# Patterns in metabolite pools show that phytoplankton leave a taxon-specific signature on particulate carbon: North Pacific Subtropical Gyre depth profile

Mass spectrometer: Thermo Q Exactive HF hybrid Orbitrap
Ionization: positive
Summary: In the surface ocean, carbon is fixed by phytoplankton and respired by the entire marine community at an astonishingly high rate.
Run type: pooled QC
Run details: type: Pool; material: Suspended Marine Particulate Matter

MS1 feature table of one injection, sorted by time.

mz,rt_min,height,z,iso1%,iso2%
300.898,0.81,1.0e5,-,-,-
230.042,0.81,9.9e4,-,-,-
273.856,0.81,9.3e4,-,-,-
179.017,0.81,9.0e4,-,-,-
174.113,0.81,8.7e4,-,-,-
223.057,0.82,5.6e5,-,-,-
184.980,0.82,5.5e5,-,-,-
145.106,0.82,5.3e5,-,-,-
232.061,0.82,4.8e5,-,-,-
191.034,0.82,3.2e5,-,-,-
200.041,0.82,3.2e5,-,-,-
198.008,0.82,2.6e5,-,-,-
209.045,0.82,2.2e5,-,-,-
242.939,0.82,2.1e5,-,-,-
229.079,0.82,2.0e5,-,-,-
228.036,0.82,1.8e5,-,-,-
421.031,0.82,1.7e5,-,-,-
248.961,0.82,1.6e5,-,-,-
306.920,0.82,1.6e5,-,-,-
187.009,0.82,1.5e5,-,-,-
296.047,0.82,1.5e5,-,-,-
177.051,0.82,1.4e5,-,-,-
284.925,0.82,1.4e5,-,-,-
239.989,0.82,1.4e5,-,-,-
215.089,0.82,1.3e5,-,-,-
138.103,0.82,1.2e5,-,-,-
364.878,0.82,1.1e5,-,-,-
438.028,0.82,1.1e5,-,-,-
234.998,0.82,9.7e4,-,-,-
129.053,0.82,4.3e5,-,-,-
165.051,0.82,1.6e5,-,-,-
157.939,0.82,1.5e5,-,-,-
221.085,0.82,1.2e5,-,-,-
97.040,0.82,1.1e5,-,-,-
341.995,0.82,9.0e4,-,-,-
166.046,0.82,8.4e4,-,-,-
173.916,0.83,1.4e5,-,-,-
171.993,0.83,1.3e5,-,-,-
339.997,0.83,1.0e5,-,-,-
127.087,0.83,2.3e5,-,-,-
408.703,0.83,1.1e5,-,-,-
185.024,0.83,8.8e4,-,-,-
338.857,0.83,7.9e4,-,-,-
281.948,0.83,7.0e4,-,-,-
490.653,0.83,6.7e4,-,-,-
169.145,0.83,6.2e4,-,-,-
262.050,0.84,4.8e5,-,-,-
215.897,0.84,1.7e5,-,-,-
275.853,0.84,1.4e5,-,-,-
348.747,0.84,1.4e5,-,-,-
169.978,0.84,1.0e5,-,-,-
192.846,0.84,9.3e4,-,-,-
396.816,0.84,8.8e4,-,-,-
296.780,0.84,8.4e4,-,-,-
339.069,0.84,7.9e4,-,-,-
338.779,0.84,7.3e4,-,-,-
526.618,0.84,7.1e4,-,-,-
166.917,0.84,7.0e4,-,-,-
214.943,0.84,7.0e4,-,-,-
267.918,0.84,7.0e4,-,-,-
289.894,0.84,6.8e4,-,-,-
226.891,0.84,6.7e4,-,-,-
223.989,0.84,6.7e4,-,-,-
252.837,0.84,6.2e4,-,-,-
488.656,0.84,5.8e4,-,-,-
222.879,0.84,4.3e5,-,-,-
96.045,0.84,3.7e5,-,-,-
234.827,0.84,2.4e5,-,-,-
198.965,0.84,2.0e5,-,-,-
215.089,0.84,1.9e5,-,-,-
229.958,0.84,1.7e5,-,-,-
187.060,0.84,1.6e5,-,-,-
176.868,0.84,1.5e5,-,-,-
174.871,0.84,1.3e5,-,-,-
236.824,0.84,1.2e5,-,-,-
316.978,0.84,1.2e5,-,-,-
270.870,0.84,1.1e5,-,-,-
154.014,0.84,1.1e5,-,-,-
175.949,0.84,1.0e5,-,-,-
298.880,0.84,9.7e4,-,-,-
313.911,0.84,9.2e4,-,-,-
128.951,0.84,8.7e4,-,-,-
277.850,0.84,8.3e4,-,-,-
192.882,0.84,8.3e4,-,-,-
245.936,0.84,8.1e4,-,-,-
398.753,0.84,7.8e4,-,-,-
468.659,0.84,7.7e4,-,-,-
194.118,0.84,7.7e4,-,-,-
348.807,0.84,7.5e4,-,-,-
177.946,0.84,7.5e4,-,-,-
249.946,0.84,7.4e4,-,-,-
219.892,0.84,7.1e4,-,-,-
279.901,0.84,7.0e4,-,-,-
279.865,0.84,6.7e4,-,-,-
306.826,0.84,6.5e4,-,-,-
412.697,0.84,6.2e4,-,-,-
376.733,0.84,5.7e4,-,-,-
110.021,0.85,3.7e5,-,-,-
251.940,0.85,3.0e5,-,-,-
228.924,0.85,2.2e5,-,-,-
186.113,0.85,2.0e5,-,-,-
261.145,0.85,1.5e5,-,-,-
112.087,0.85,1.3e5,-,-,-
304.914,0.85,1.0e5,-,-,-
297.933,0.85,9.8e4,-,-,-
180.895,0.85,9.3e4,-,-,-
290.867,0.85,8.5e4,-,-,-
248.807,0.85,8.4e4,-,-,-
165.114,0.85,7.7e4,-,-,-
211.003,0.85,7.4e4,-,-,-
302.917,0.85,7.2e4,-,-,-
159.560,0.85,6.9e4,-,-,-
170.047,0.85,6.9e4,-,-,-
169.965,0.85,6.9e4,-,-,-
326.831,0.85,6.7e4,-,-,-
160.023,0.85,6.5e4,-,-,-
340.776,0.85,6.4e4,-,-,-
175.045,0.85,6.1e4,-,-,-
300.877,0.85,6.1e4,-,-,-
232.908,0.85,5.7e4,-,-,-
168.565,0.85,4.2e5,2,19,-
119.082,0.85,3.7e5,-,-,-
100.088,0.85,2.5e5,-,-,-
109.077,0.85,2.1e5,-,-,-
215.016,0.85,1.8e5,-,-,-
115.051,0.85,1.5e5,-,-,-
139.098,0.85,1.3e5,-,-,-
236.998,0.85,1.0e5,-,-,-
167.129,0.85,9.8e4,-,-,-
170.093,0.85,9.6e4,-,-,-
158.093,0.85,9.5e4,-,-,-
150.103,0.85,8.9e4,-,-,-
152.042,0.85,8.6e4,-,-,-
162.002,0.85,7.6e4,-,-,-
199.988,0.85,7.5e4,-,-,-
243.998,0.85,6.8e4,-,-,-
118.992,0.85,6.1e4,-,-,-
332.955,0.85,5.8e4,-,-,-
161.092,0.85,5.8e4,-,-,-
127.051,0.85,5.5e4,-,-,-
264.048,0.85,5.3e4,-,-,-
103.087,0.86,4.7e5,-,-,-
140.082,0.86,4.0e5,-,-,-
142.098,0.86,2.9e5,-,-,-
123.056,0.86,1.4e5,-,-,-
137.082,0.86,1.2e5,-,-,-
95.061,0.86,8.7e4,-,-,-
135.077,0.86,8.0e4,-,-,-
194.041,0.86,7.5e4,-,-,-
243.001,0.86,7.3e4,-,-,-
257.978,0.86,5.6e4,-,-,-
91.051,0.86,5.1e4,-,-,-
347.145,0.86,3.8e5,-,-,-
394.819,0.86,9.2e4,-,-,-
226.992,0.86,6.3e4,-,-,-
237.021,0.86,6.2e4,-,-,-
90.977,0.86,5.8e4,-,-,-
279.160,0.86,4.1e4,-,-,-
391.033,0.87,1.4e5,-,-,-
369.051,0.88,2.3e5,-,-,-
168.088,0.88,1.3e5,-,-,-
168.102,0.88,9.1e4,-,-,-
148.028,0.88,8.4e4,-,-,-
364.066,0.88,7.8e4,-,-,-
216.527,0.88,6.3e4,-,-,-
166.121,0.88,5.9e4,-,-,-
144.605,0.88,2.1e5,-,-,-
139.112,0.88,6.2e4,-,-,-
118.972,0.88,5.8e4,-,-,-
386.048,0.88,4.7e4,-,-,-
156.949,0.89,2.7e5,-,-,-
222.656,0.89,1.8e5,-,-,-
371.102,0.89,1.2e5,-,-,-
214.115,0.89,7.4e4,-,-,-
207.069,0.89,5.6e4,-,-,-
99.081,0.89,5.4e4,-,-,-
252.046,0.89,5.0e4,-,-,-
231.117,0.89,5.0e4,-,-,-
129.091,0.89,4.9e4,-,-,-
300.076,0.89,4.6e4,-,-,-
235.170,0.89,4.3e4,-,-,-
195.025,0.89,2.5e5,-,-,-
150.078,0.89,2.2e5,-,-,-
219.048,0.89,2.0e5,-,-,-
217.089,0.89,1.9e5,-,-,-
216.096,0.89,1.7e5,-,-,-
134.967,0.89,1.2e5,-,-,-
270.929,0.89,7.4e4,-,-,-
159.011,0.89,6.7e4,-,-,-
187.127,0.89,5.7e4,-,-,-
246.098,0.90,5.7e5,-,-,-
307.084,0.90,4.4e5,-,-,-
189.074,0.90,3.8e5,-,-,-
154.077,0.90,3.4e5,-,-,-
105.004,0.90,2.8e5,-,-,-
268.080,0.90,1.5e5,-,-,-
269.161,0.90,1.3e5,-,-,-
245.155,0.90,1.1e5,-,-,-
177.132,0.90,7.8e4,-,-,-
127.076,0.90,6.7e4,-,-,-
